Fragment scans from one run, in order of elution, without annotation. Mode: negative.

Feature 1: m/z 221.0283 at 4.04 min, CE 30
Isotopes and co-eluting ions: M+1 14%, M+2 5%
#1 221.0284 100%
#2 157.0665 2%

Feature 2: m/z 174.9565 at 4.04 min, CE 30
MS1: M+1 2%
#1 146.9617 100%
#2 44.9984 23%
#3 174.9571 11%
#4 118.9667 8%
#5 112.0494 4%

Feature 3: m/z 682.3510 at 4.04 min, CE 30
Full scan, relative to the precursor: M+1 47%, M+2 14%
#1 116.9289 100%
#2 117.9292 38%
#3 118.9268 17%
#4 88.8816 2%

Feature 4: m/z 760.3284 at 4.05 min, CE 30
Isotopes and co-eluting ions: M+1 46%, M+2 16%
#1 194.9065 100%
#2 195.9071 8%
#3 176.8970 6%
#4 675.6665 4%
#5 121.9174 4%
#6 567.4224 4%
#7 659.1710 4%

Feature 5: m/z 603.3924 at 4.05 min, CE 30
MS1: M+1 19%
#1 104.7915 100%
#2 351.5599 97%
#3 432.9522 92%
#4 142.2356 89%

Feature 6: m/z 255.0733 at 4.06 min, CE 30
#1 237.8711 100%
#2 255.0713 97%
#3 81.0043 64%
#4 98.0259 53%

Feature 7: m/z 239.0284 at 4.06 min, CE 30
#1 239.0282 100%
#2 194.9068 21%
#3 86.5680 9%

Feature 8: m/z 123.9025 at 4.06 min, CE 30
#1 123.9025 100%
#2 94.0302 10%
#3 49.9714 6%
#4 43.9921 5%

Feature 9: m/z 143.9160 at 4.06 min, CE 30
#1 99.9261 100%
#2 143.9161 31%
#3 100.9262 3%
#4 100.9342 2%

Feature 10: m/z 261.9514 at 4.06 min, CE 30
#1 181.9940 100%
#2 145.8979 58%
#3 179.9991 39%
#4 143.9021 31%
#5 177.1862 23%
#6 142.9517 20%
#7 202.2432 18%

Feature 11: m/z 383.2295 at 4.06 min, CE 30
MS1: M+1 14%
#1 90.9865 100%
#2 77.1538 64%
#3 114.7841 60%
#4 81.5248 59%
#5 88.0682 58%
#6 85.4379 55%

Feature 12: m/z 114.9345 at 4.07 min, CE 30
#1 114.9346 100%
#2 102.9889 10%
#3 44.9983 9%
#4 71.0507 9%
#5 77.1051 6%

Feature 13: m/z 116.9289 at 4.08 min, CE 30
#1 116.9290 100%
#2 99.9261 2%
#3 73.0299 1%

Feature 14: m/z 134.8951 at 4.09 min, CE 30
#1 134.8952 100%
#2 134.8674 6%
#3 134.0477 5%
#4 135.0456 5%
#5 135.0317 2%
#6 134.9382 1%

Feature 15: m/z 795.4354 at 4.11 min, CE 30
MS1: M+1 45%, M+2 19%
#1 116.9289 100%
#2 117.9291 4%
#3 99.9262 3%

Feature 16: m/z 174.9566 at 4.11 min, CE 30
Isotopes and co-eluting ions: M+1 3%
#1 146.9617 100%
#2 44.9984 21%
#3 118.9668 8%
#4 174.9565 8%
#5 130.0595 5%
#6 112.0491 5%

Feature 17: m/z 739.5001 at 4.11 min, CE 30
#1 678.5038 100%
#2 677.5032 84%
#3 174.7018 26%
#4 301.2957 24%
#5 104.2082 21%
#6 199.7162 20%
#7 134.6051 20%

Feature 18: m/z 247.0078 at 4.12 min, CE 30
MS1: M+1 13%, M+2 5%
#1 247.0075 100%
#2 183.0464 1%
#3 157.1150 1%

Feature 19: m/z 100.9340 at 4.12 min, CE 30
#1 100.9340 100%
#2 73.0298 33%
#3 59.0142 12%
#4 57.0348 7%
#5 65.9025 5%

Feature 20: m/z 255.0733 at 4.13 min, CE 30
#1 211.1720 100%
#2 193.1596 77%
#3 237.8735 74%
#4 183.1407 57%

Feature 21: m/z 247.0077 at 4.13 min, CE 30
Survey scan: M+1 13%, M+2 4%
#1 247.0078 100%
#2 183.0457 2%
#3 122.9994 1%

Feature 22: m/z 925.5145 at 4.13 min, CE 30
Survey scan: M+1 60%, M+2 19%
#1 247.0077 100%
#2 248.0107 4%

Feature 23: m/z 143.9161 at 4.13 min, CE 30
#1 99.9262 100%
#2 143.9161 31%
#3 100.9343 2%
#4 100.9261 2%

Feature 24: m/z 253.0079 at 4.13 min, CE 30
#1 253.0077 100%
#2 221.0274 11%
#3 148.1912 5%

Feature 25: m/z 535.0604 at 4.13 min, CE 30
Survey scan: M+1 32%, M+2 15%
#1 247.0079 100%
#2 195.5343 15%
#3 127.2130 14%
#4 141.2972 13%
#5 231.7849 13%
#6 62.6160 13%
#7 87.2517 13%
#8 101.0278 13%
#9 64.3444 12%
#10 346.6455 12%

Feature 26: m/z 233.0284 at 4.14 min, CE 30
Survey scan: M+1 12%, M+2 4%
#1 233.0284 100%
#2 169.0663 3%

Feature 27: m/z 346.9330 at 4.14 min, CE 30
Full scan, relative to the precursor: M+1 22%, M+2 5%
#1 282.9716 100%
#2 346.9351 40%
#3 99.9263 16%
#4 233.0279 16%
#5 283.9728 13%
#6 247.0084 12%
#7 220.2564 7%
#8 75.9619 7%
#9 227.2518 7%
#10 82.0256 6%
#11 208.0546 6%

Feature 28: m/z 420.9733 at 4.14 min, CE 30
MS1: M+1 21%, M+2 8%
#1 101.3985 100%
#2 155.9258 80%
#3 188.2184 79%

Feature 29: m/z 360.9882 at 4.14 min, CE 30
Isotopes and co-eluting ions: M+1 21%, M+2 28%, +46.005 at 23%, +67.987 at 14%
#1 247.0076 100%
#2 169.9806 8%
#3 180.9643 8%
#4 348.9900 8%

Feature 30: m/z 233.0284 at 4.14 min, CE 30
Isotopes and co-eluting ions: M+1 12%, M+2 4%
#1 233.0285 100%
#2 169.0665 4%

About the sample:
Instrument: Thermo Orbitrap Exploris 120
Run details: group: thermophile; material: sterilized milk culture; treatment: thermophilic isolate inoculated, 55 C for 48 hours; method: negative ion mode; strain: isolate FR1; chromatography: Reversed phase; ACQUITY UPLC HSS T3 (150 x 2.1mm,1.8um)
Project: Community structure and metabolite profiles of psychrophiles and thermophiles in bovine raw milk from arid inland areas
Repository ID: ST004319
